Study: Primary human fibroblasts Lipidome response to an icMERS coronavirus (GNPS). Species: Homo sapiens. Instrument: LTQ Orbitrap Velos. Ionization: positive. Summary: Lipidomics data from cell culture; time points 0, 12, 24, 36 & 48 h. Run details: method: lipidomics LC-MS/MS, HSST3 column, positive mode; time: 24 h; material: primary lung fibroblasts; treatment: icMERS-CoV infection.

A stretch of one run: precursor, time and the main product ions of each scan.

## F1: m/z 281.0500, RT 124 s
* 93.093 = 1
* 95.085 = 2
* 109.101 = 3
* 111.043 = 2
* 123.080 = 2
* 136.090 = 2
* 155.072 = 2
* 161.095 = 1
* 161.887 = 1
* 177.127 = 2
* 193.121 = 3
* 221.118 = 2
* 235.131 = 4
* 235.170 = 2
* 236.946 = 3
* 245.153 = 3
* 254.942 = 5
* 260.896 = 2
* 263.127 = 5
* 263.161 = 2
* 263.234 = 2
* 281.050 = 100

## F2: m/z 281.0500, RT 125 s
* 105.108 = 4
* 123.114 = 7
* 139.056 = 4
* 142.917 = 4
* 145.094 = 5
* 169.047 = 7
* 175.197 = 6
* 191.209 = 4
* 193.139 = 7
* 207.190 = 5
* 221.257 = 17
* 223.130 = 11
* 227.268 = 3
* 235.294 = 31
* 237.178 = 8
* 239.205 = 10
* 245.282 = 13
* 253.202 = 3
* 263.144 = 100
* 264.134 = 4

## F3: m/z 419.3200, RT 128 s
* 123.090 = 17
* 127.140 = 69
* 149.051 = 24
* 211.185 = 11
* 264.026 = 8
* 271.191 = 8
* 275.241 = 70
* 287.266 = 7
* 293.249 = 26
* 319.253 = 7
* 331.223 = 11
* 342.402 = 8
* 345.241 = 12
* 359.170 = 14
* 361.364 = 25
* 366.346 = 12
* 373.388 = 9
* 375.109 = 39
* 376.258 = 9
* 383.076 = 20
* 401.189 = 100
* 402.253 = 37

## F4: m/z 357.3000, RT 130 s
* 113.041 = 12
* 115.031 = 17
* 197.173 = 6
* 225.143 = 12
* 227.176 = 23
* 245.155 = 100
* 251.107 = 9
* 253.048 = 6
* 269.186 = 8
* 283.204 = 7
* 285.100 = 12
* 297.202 = 37
* 298.086 = 15
* 299.090 = 20
* 311.344 = 17
* 313.105 = 24
* 313.982 = 6
* 315.098 = 11
* 321.171 = 7
* 339.107 = 74
* 339.997 = 51
* 341.007 = 6

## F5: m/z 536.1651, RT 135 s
* 147.065 = 3
* 149.044 = 51
* 167.055 = 14
* 221.084 = 10
* 223.063 = 11
* 225.042 = 4
* 239.094 = 7
* 281.050 = 59
* 299.061 = 100
* 326.965 = 5
* 341.017 = 9
* 344.975 = 21
* 359.028 = 16
* 415.035 = 46
* 503.105 = 3

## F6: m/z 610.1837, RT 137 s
* 149.045 = 16
* 167.055 = 4
* 221.084 = 25
* 239.094 = 15
* 266.999 = 4
* 281.051 = 13
* 285.009 = 27
* 299.061 = 20
* 344.976 = 5
* 355.069 = 100
* 400.984 = 10
* 415.036 = 10
* 418.994 = 7

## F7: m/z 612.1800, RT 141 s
* 149.044 = 68
* 151.041 = 16
* 167.055 = 19
* 221.084 = 68
* 222.084 = 15
* 223.080 = 23
* 239.094 = 38
* 241.091 = 16
* 281.050 = 24
* 283.047 = 18
* 285.009 = 97
* 286.009 = 39
* 287.006 = 78
* 299.061 = 49
* 300.062 = 18
* 301.058 = 35
* 346.973 = 15
* 355.069 = 72
* 356.069 = 42
* 357.067 = 100
* 402.982 = 34
* 420.992 = 23

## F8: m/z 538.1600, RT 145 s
* 149.044 = 80
* 150.043 = 9
* 151.041 = 21
* 167.055 = 26
* 221.084 = 13
* 223.064 = 10
* 225.057 = 7
* 281.050 = 47
* 282.051 = 22
* 283.048 = 59
* 299.061 = 83
* 300.061 = 37
* 301.058 = 100
* 343.015 = 12
* 344.975 = 10
* 345.975 = 8
* 346.973 = 28
* 359.027 = 10
* 361.025 = 18
* 415.034 = 12
* 416.036 = 13
* 417.034 = 83

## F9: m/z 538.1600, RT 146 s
* 281.028 = 7
* 282.093 = 4
* 283.115 = 11
* 505.099 = 35
* 521.115 = 100

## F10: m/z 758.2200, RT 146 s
* 149.044 = 54
* 167.055 = 15
* 221.084 = 35
* 225.042 = 25
* 239.094 = 23
* 281.050 = 56
* 285.009 = 7
* 295.103 = 4
* 299.061 = 100
* 341.017 = 32
* 344.975 = 11
* 355.069 = 51
* 359.028 = 65
* 415.035 = 55
* 429.087 = 29
* 475.003 = 5
* 503.105 = 11

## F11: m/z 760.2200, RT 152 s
* 149.044 = 73
* 221.084 = 40
* 225.041 = 32
* 239.093 = 24
* 281.050 = 67
* 282.051 = 27
* 283.047 = 26
* 299.061 = 100
* 300.061 = 36
* 301.058 = 49
* 341.016 = 24
* 343.018 = 17
* 355.069 = 38
* 356.069 = 19
* 357.065 = 33
* 359.028 = 51
* 360.028 = 23
* 361.026 = 42
* 415.035 = 45
* 416.033 = 23
* 417.033 = 52
* 431.085 = 27

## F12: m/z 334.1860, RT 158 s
* 101.123 = 8
* 109.061 = 4
* 113.071 = 5
* 115.086 = 5
* 149.166 = 5
* 169.081 = 7
* 171.157 = 10
* 172.121 = 8
* 187.116 = 5
* 227.117 = 8
* 243.136 = 6
* 246.151 = 6
* 257.152 = 8
* 271.148 = 11
* 274.190 = 7
* 287.308 = 5
* 289.251 = 8
* 290.134 = 5
* 299.153 = 19
* 306.151 = 4
* 316.166 = 100
* 317.178 = 62

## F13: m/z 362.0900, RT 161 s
* 135.980 = 100
* 299.225 = 3
* 316.273 = 3
* 326.161 = 6
* 327.238 = 9
* 330.213 = 3
* 343.284 = 4
* 344.198 = 28
* 345.136 = 21

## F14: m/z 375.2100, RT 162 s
* 285.254 = 3
* 286.208 = 3
* 287.196 = 5
* 293.284 = 3
* 311.218 = 3
* 312.255 = 4
* 313.194 = 5
* 314.272 = 3
* 315.170 = 6
* 317.226 = 5
* 329.225 = 10
* 330.214 = 5
* 331.226 = 12
* 339.202 = 7
* 340.258 = 7
* 343.168 = 17
* 347.290 = 8
* 357.197 = 100
* 358.178 = 37
* 366.676 = 6

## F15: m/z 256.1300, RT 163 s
* 156.138 = 13
* 174.149 = 100
* 256.131 = 26

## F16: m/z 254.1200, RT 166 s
* 98.096 = 18
* 156.138 = 100
* 196.073 = 30

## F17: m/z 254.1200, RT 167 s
* 156.094 = 100
* 196.038 = 30
* 208.202 = 3
* 209.150 = 8
* 235.212 = 3
* 236.105 = 29
* 237.060 = 7

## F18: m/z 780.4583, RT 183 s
* 95.049 = 3
* 99.044 = 25
* 111.044 = 19
* 113.060 = 5
* 117.091 = 4
* 125.059 = 8
* 129.054 = 7
* 131.070 = 11
* 133.086 = 100
* 137.059 = 5
* 155.070 = 24
* 173.080 = 9
* 175.096 = 6
* 177.112 = 22
* 199.096 = 6
* 217.107 = 3
* 243.122 = 3
* 287.148 = 4

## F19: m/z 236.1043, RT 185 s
* 97.078 = 8
* 178.140 = 3
* 217.151 = 5
* 218.217 = 11
* 219.104 = 100

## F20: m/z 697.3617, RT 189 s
* 533.271 = 30
* 615.153 = 38
* 637.182 = 11
* 679.489 = 72
* 680.499 = 100
* 688.753 = 15

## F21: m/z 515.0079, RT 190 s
* 104.992 = 36
* 186.995 = 100
* 268.998 = 54

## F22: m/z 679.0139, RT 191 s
* 104.992 = 10
* 186.995 = 44
* 268.998 = 100

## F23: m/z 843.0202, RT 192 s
* 515.021 = 21
* 597.028 = 6
* 679.043 = 100
* 761.038 = 40

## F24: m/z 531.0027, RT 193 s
* 104.992 = 10
* 144.984 = 19
* 186.995 = 25
* 203.065 = 4
* 226.987 = 100
* 268.998 = 26

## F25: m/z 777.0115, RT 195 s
* 569.215 = 4
* 613.163 = 12
* 689.343 = 4
* 695.076 = 13
* 700.912 = 5
* 703.766 = 4
* 717.336 = 5
* 719.130 = 41
* 733.079 = 100
* 747.840 = 5

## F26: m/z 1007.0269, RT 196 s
* 531.272 = 29
* 541.698 = 30
* 545.398 = 34
* 567.524 = 34
* 645.741 = 36
* 693.298 = 31
* 707.568 = 50
* 749.572 = 45
* 772.624 = 28
* 779.563 = 41
* 816.501 = 29
* 845.582 = 57
* 850.739 = 30
* 856.965 = 86
* 875.546 = 49
* 893.681 = 53
* 941.180 = 91
* 945.738 = 31
* 964.042 = 41
* 971.742 = 49
* 975.425 = 27
* 989.871 = 100

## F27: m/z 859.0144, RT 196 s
* 337.259 = 22
* 353.031 = 29
* 398.099 = 21
* 480.534 = 20
* 532.547 = 22
* 667.483 = 18
* 692.775 = 22
* 712.497 = 20
* 727.431 = 52
* 728.537 = 23
* 739.303 = 18
* 742.620 = 18
* 745.704 = 23
* 752.092 = 29
* 775.476 = 23
* 785.737 = 34
* 788.686 = 28
* 798.633 = 20
* 815.078 = 23
* 827.469 = 36
* 841.607 = 100
* 842.546 = 30

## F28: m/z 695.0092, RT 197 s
* 459.979 = 4
* 607.351 = 6
* 613.063 = 6
* 620.284 = 5
* 634.247 = 4
* 635.522 = 4
* 637.072 = 8
* 651.073 = 26
* 659.469 = 4
* 673.313 = 4
* 677.418 = 100
* 678.427 = 52
* 684.321 = 4
* 686.394 = 56
* 687.267 = 6

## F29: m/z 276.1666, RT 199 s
* 94.049 = 4
* 100.112 = 9
* 107.020 = 4
* 128.953 = 100
* 129.956 = 24
* 130.957 = 7
* 156.138 = 10
* 164.920 = 15
* 187.096 = 9
* 191.040 = 15
* 194.078 = 5
* 218.088 = 5
* 245.204 = 6
* 258.128 = 7
* 276.165 = 27

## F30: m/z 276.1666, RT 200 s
* 171.150 = 5
* 181.173 = 7
* 187.137 = 5
* 191.132 = 7
* 194.127 = 11
* 202.157 = 8
* 213.098 = 9
* 217.215 = 14
* 218.189 = 29
* 223.237 = 3
* 227.283 = 5
* 230.279 = 6
* 231.223 = 5
* 234.137 = 9
* 241.119 = 48
* 244.235 = 6
* 246.273 = 12
* 248.141 = 15
* 258.246 = 95
* 259.216 = 100
* 261.902 = 4

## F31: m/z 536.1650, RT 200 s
* 147.065 = 3
* 149.045 = 53
* 167.055 = 16
* 221.084 = 11
* 223.063 = 10
* 225.042 = 4
* 239.094 = 7
* 281.051 = 60
* 299.061 = 100
* 326.965 = 4
* 341.017 = 8
* 344.976 = 21
* 359.028 = 17
* 415.036 = 48
* 503.106 = 3

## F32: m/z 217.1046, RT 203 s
* 98.107 = 75
* 113.118 = 24
* 123.152 = 11
* 125.148 = 7
* 129.087 = 6
* 147.109 = 11
* 153.108 = 6
* 155.138 = 54
* 156.199 = 71
* 170.983 = 8
* 172.171 = 33
* 173.164 = 49
* 175.173 = 8
* 181.120 = 6
* 186.206 = 5
* 187.162 = 52
* 187.951 = 6
* 189.226 = 14
* 190.064 = 7
* 199.173 = 100
* 200.252 = 26
* 200.929 = 4

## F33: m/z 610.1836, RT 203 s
* 128.953 = 3
* 149.045 = 43
* 167.055 = 14
* 221.084 = 52
* 225.042 = 7
* 239.094 = 33
* 266.999 = 12
* 268.978 = 4
* 281.051 = 27
* 285.009 = 94
* 299.061 = 47
* 326.965 = 3
* 344.976 = 17
* 355.069 = 100
* 400.984 = 25
* 415.035 = 8
* 418.995 = 17

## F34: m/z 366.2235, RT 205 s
* 100.118 = 10
* 123.093 = 15
* 129.106 = 11
* 155.149 = 10
* 160.144 = 26
* 183.177 = 10
* 195.176 = 13
* 221.197 = 15
* 260.146 = 12
* 281.117 = 19
* 282.133 = 16
* 285.294 = 12
* 294.028 = 11
* 295.239 = 26
* 302.926 = 10
* 307.172 = 17
* 308.175 = 21
* 322.159 = 27
* 323.202 = 31
* 331.281 = 15
* 348.301 = 100
* 349.253 = 50

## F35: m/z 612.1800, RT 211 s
* 149.044 = 25
* 151.041 = 6
* 167.055 = 8
* 221.084 = 30
* 222.084 = 9
* 223.079 = 10
* 239.094 = 20
* 241.091 = 7
* 281.051 = 12
* 283.047 = 8
* 285.009 = 26
* 286.009 = 12
* 287.006 = 20
* 299.061 = 21
* 300.061 = 6
* 301.058 = 15
* 355.069 = 75
* 356.069 = 41
* 357.067 = 100
* 402.982 = 13
* 417.034 = 13
* 420.992 = 10

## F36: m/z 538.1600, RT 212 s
* 149.044 = 96
* 150.043 = 12
* 151.041 = 24
* 167.055 = 29
* 169.051 = 7
* 221.084 = 10
* 223.066 = 10
* 225.044 = 8
* 239.093 = 8
* 281.050 = 48
* 282.051 = 22
* 283.048 = 56
* 299.061 = 85
* 300.061 = 37
* 301.058 = 100
* 328.963 = 10
* 343.015 = 8
* 344.975 = 18
* 345.976 = 13
* 346.973 = 43
* 361.025 = 15
* 417.034 = 35

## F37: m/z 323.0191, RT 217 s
* 111.145 = 5
* 142.988 = 9
* 149.145 = 7
* 171.191 = 6
* 209.078 = 14
* 211.015 = 7
* 213.008 = 12
* 222.176 = 8
* 223.267 = 6
* 241.101 = 5
* 247.246 = 5
* 265.319 = 6
* 277.150 = 10
* 279.071 = 10
* 280.291 = 5
* 281.286 = 9
* 287.192 = 25
* 290.228 = 5
* 291.238 = 21
* 303.672 = 6
* 305.287 = 100
* 306.241 = 6

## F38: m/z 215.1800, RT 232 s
* 74.087 = 89
* 97.081 = 10
* 100.080 = 6
* 116.084 = 25
* 123.100 = 21
* 126.097 = 4
* 127.122 = 4
* 133.105 = 4
* 138.109 = 66
* 139.131 = 4
* 140.091 = 5
* 155.201 = 4
* 156.135 = 100
* 157.129 = 4
* 159.091 = 14
* 169.163 = 4
* 181.153 = 3
* 182.161 = 30
* 183.194 = 5
* 185.134 = 12
* 197.140 = 22
* 198.139 = 16

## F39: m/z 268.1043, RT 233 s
* 136.036 = 100
* 197.229 = 10
* 198.198 = 4
* 209.163 = 7
* 210.154 = 5
* 236.216 = 3
* 249.223 = 3
* 250.189 = 17
* 251.186 = 9

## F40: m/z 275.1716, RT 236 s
* 59.065 = 88
* 215.140 = 4
* 233.130 = 6
* 239.197 = 5
* 240.127 = 21
* 243.212 = 3
* 257.165 = 31
* 258.147 = 100

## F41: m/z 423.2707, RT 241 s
* 291.236 = 7
* 295.097 = 5
* 329.258 = 7
* 347.327 = 3
* 359.270 = 3
* 363.247 = 14
* 365.249 = 10
* 377.371 = 5
* 379.276 = 4
* 387.356 = 5
* 391.316 = 10
* 393.304 = 4
* 395.303 = 4
* 405.320 = 44
* 406.331 = 5
* 414.765 = 100

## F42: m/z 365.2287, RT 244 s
* 195.193 = 9
* 209.124 = 10
* 223.225 = 8
* 247.217 = 8
* 251.047 = 8
* 263.237 = 10
* 277.200 = 10
* 283.260 = 8
* 288.133 = 8
* 289.349 = 14
* 301.177 = 9
* 302.297 = 19
* 305.332 = 34
* 307.186 = 30
* 319.222 = 10
* 322.297 = 9
* 329.400 = 23
* 330.259 = 13
* 333.256 = 28
* 347.299 = 100
* 348.333 = 18
* 356.744 = 15

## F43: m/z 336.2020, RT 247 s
* 97.131 = 6
* 101.076 = 7
* 115.035 = 24
* 121.085 = 6
* 123.073 = 36
* 141.055 = 10
* 143.037 = 8
* 155.103 = 7
* 169.029 = 16
* 173.000 = 8
* 201.091 = 15
* 203.123 = 6
* 215.112 = 5
* 243.073 = 11
* 251.134 = 17
* 261.138 = 16
* 273.201 = 4
* 291.228 = 25
* 301.061 = 49
* 304.157 = 5
* 318.212 = 48
* 319.180 = 100

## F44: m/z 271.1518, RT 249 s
* 163.072 = 100
* 195.098 = 94
* 241.140 = 4

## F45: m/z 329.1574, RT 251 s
* 123.012 = 9
* 137.032 = 28
* 137.981 = 6
* 181.099 = 19
* 183.045 = 30
* 195.092 = 18
* 197.079 = 35
* 237.139 = 5
* 239.123 = 7
* 251.041 = 3
* 253.011 = 6
* 255.134 = 100
* 269.157 = 3
* 271.173 = 4
* 297.176 = 4
* 311.245 = 5
* 312.252 = 4

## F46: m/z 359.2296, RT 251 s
* 98.096 = 5
* 100.112 = 5
* 123.041 = 81
* 137.057 = 47
* 139.072 = 9
* 143.118 = 100
* 151.073 = 6
* 155.067 = 6
* 165.053 = 5
* 179.067 = 13
* 181.084 = 7
* 197.078 = 53
* 197.114 = 8
* 211.093 = 64
* 213.108 = 5
* 255.119 = 16
* 269.135 = 6
* 271.113 = 39
* 271.150 = 10
* 285.130 = 23
* 327.146 = 5
* 327.174 = 6

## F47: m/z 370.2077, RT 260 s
* 89.021 = 5
* 133.040 = 7
* 177.034 = 16
* 221.057 = 6
* 265.099 = 24
* 352.255 = 4
* 353.172 = 100
* 353.790 = 5

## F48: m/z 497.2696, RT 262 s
* 165.094 = 4
* 195.116 = 19
* 227.131 = 6
* 239.171 = 10
* 253.214 = 3
* 271.191 = 38
* 315.221 = 19
* 433.310 = 7
* 465.369 = 100
* 488.216 = 4

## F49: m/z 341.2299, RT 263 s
* 165.088 = 24
* 195.099 = 100
* 239.125 = 3
* 241.141 = 3
* 247.166 = 3
* 271.151 = 25
* 277.177 = 7
* 309.203 = 5
* 341.228 = 18

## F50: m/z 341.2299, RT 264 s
* 195.076 = 33
* 271.113 = 100
* 277.195 = 11
* 309.206 = 5
* 341.233 = 4

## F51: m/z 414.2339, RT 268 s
* 133.069 = 11
* 177.079 = 8
* 221.116 = 17
* 265.116 = 7
* 309.203 = 19
* 353.213 = 4
* 397.222 = 100
* 397.837 = 4

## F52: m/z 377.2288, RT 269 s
* 123.106 = 10
* 151.021 = 9
* 221.223 = 10
* 239.198 = 37
* 243.280 = 9
* 251.095 = 70
* 271.211 = 7
* 280.313 = 13
* 301.733 = 11
* 303.113 = 17
* 317.174 = 11
* 319.274 = 31
* 323.756 = 16
* 331.261 = 13
* 332.903 = 7
* 342.225 = 19
* 345.213 = 39
* 354.755 = 15
* 359.283 = 100
* 360.273 = 22
* 368.086 = 21
* 368.761 = 63

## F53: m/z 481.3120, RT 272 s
* 123.090 = 8
* 137.027 = 3
* 157.042 = 21
* 181.133 = 6
* 215.108 = 9
* 329.199 = 4
* 353.297 = 12
* 367.267 = 12
* 369.232 = 49
* 371.290 = 4
* 387.227 = 65
* 393.264 = 5
* 405.189 = 57
* 407.352 = 4
* 421.283 = 5
* 423.315 = 25
* 449.290 = 6
* 462.431 = 3
* 463.342 = 41
* 464.417 = 16
* 472.187 = 7
* 472.871 = 100

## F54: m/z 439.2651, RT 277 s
* 171.221 = 14
* 193.142 = 13
* 209.113 = 12
* 235.161 = 12
* 267.247 = 12
* 281.201 = 16
* 293.280 = 18
* 295.198 = 17
* 307.129 = 17
* 309.193 = 15
* 321.183 = 13
* 351.333 = 25
* 363.212 = 14
* 365.192 = 29
* 375.191 = 12
* 379.195 = 56
* 381.218 = 63
* 393.261 = 12
* 407.176 = 39
* 409.290 = 17
* 421.314 = 100
* 422.415 = 12

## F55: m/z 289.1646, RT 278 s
* 156.144 = 4
* 160.846 = 5
* 171.219 = 10
* 183.145 = 5
* 187.148 = 5
* 213.219 = 6
* 215.194 = 6
* 225.215 = 7
* 227.274 = 6
* 229.128 = 9
* 231.191 = 9
* 243.245 = 15
* 244.269 = 11
* 245.116 = 5
* 247.209 = 4
* 253.204 = 10
* 254.294 = 14
* 257.213 = 20
* 259.240 = 6
* 261.299 = 18
* 271.198 = 100
* 272.143 = 78

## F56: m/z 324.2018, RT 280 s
* 140.069 = 12
* 193.204 = 7
* 209.143 = 13
* 223.048 = 6
* 236.152 = 7
* 248.165 = 8
* 250.217 = 11
* 253.158 = 22
* 263.131 = 7
* 264.208 = 13
* 265.183 = 15
* 266.257 = 13
* 267.159 = 12
* 278.211 = 10
* 288.032 = 8
* 289.209 = 24
* 292.230 = 7
* 293.272 = 9
* 295.259 = 6
* 305.228 = 10
* 306.196 = 100
* 307.008 = 46

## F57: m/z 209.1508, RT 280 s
* 127.073 = 5
* 139.073 = 88
* 180.124 = 4
* 209.151 = 100

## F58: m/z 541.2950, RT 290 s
* 151.072 = 14
* 163.072 = 27
* 165.088 = 38
* 177.088 = 4
* 195.098 = 100
* 207.098 = 10
* 227.124 = 3
* 239.124 = 40
* 241.140 = 4
* 271.151 = 8
* 283.150 = 5
* 315.177 = 3

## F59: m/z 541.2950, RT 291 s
* 195.055 = 8
* 239.092 = 18
* 271.103 = 13
* 283.074 = 4
* 285.197 = 3
* 315.143 = 27
* 359.187 = 4
* 477.270 = 9
* 508.459 = 3
* 509.329 = 100
* 523.468 = 4
* 524.330 = 3

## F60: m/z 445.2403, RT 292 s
* 122.979 = 5
* 137.022 = 13
* 181.065 = 28
* 183.014 = 8
* 195.064 = 64
* 197.080 = 5
* 237.121 = 10
* 239.098 = 14
* 253.129 = 61
* 255.124 = 9
* 297.217 = 6
* 311.206 = 32
* 313.164 = 40
* 327.306 = 4
* 353.274 = 5
* 355.292 = 6
* 371.218 = 100
* 385.368 = 10
* 413.369 = 5
* 427.299 = 8
* 428.329 = 5
* 429.140 = 54

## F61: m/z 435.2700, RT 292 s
* 98.984 = 62
* 103.039 = 29
* 111.044 = 7
* 123.041 = 9
* 131.070 = 6
* 133.085 = 15
* 137.057 = 8
* 155.069 = 8
* 181.083 = 6
* 197.078 = 5
* 210.950 = 15
* 211.093 = 6
* 221.149 = 8
* 229.102 = 6
* 233.150 = 15
* 253.177 = 5
* 255.120 = 10
* 269.133 = 6
* 271.115 = 6
* 293.182 = 100
* 329.158 = 6
* 363.261 = 30

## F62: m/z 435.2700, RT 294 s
* 271.116 = 9
* 287.313 = 9
* 293.240 = 51
* 294.367 = 11
* 316.355 = 10
* 323.006 = 27
* 337.958 = 16
* 343.301 = 11
* 345.118 = 8
* 347.131 = 8
* 361.277 = 13
* 363.360 = 24
* 375.382 = 15
* 377.283 = 30
* 379.260 = 8
* 381.825 = 12
* 400.250 = 10
* 401.347 = 10
* 403.279 = 22
* 417.289 = 54
* 418.231 = 13
* 426.454 = 100

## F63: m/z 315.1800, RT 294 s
* 163.072 = 100
* 177.088 = 15
* 207.098 = 13
* 209.114 = 10
* 239.124 = 46
